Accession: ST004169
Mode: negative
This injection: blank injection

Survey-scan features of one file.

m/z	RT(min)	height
136.0191	2.57	2.4e5
125.0025	2.64	4.4e5
160.5104	2.68	3.9e5
194.0187	2.71	2.1e5
136.0084	2.78	2.3e5
338.0532	2.78	1.9e5
248.9721	2.81	6.4e5
340.0936	2.81	2.0e5
168.9980	2.84	5.8e5
114.0081	2.88	3.2e5
222.0407	2.90	1.1e6
208.0148	2.90	3.2e5
228.9990	2.90	1.9e5
149.9868	2.94	4.1e5
207.9991	2.94	3.6e5
136.0081	2.94	2.1e5
124.9930	2.97	4.3e5
85.0280	3.07	8.4e5
137.0109	3.07	3.3e5
243.0242	3.07	1.8e5
253.0185	3.10	2.9e5
125.0024	3.14	4.1e5
180.0033	3.14	3.3e5
164.0031	3.20	2.0e5
220.0100	3.24	3.2e5
182.5196	3.33	2.3e5
151.9973	3.36	5.8e5
124.9931	3.36	4.7e5
181.0268	3.36	2.2e5
106.0395	3.43	4.8e5
194.0187	3.43	2.7e5
164.0015	3.43	2.0e5
164.0087	3.46	2.9e7
118.0032	3.46	1.8e7
166.0528	3.46	6.3e6
109.0028	3.46	5.3e6
222.0407	3.46	1.9e6
180.0066	3.46	8.7e5
150.9900	3.46	8.1e5
149.9994	3.46	6.7e5
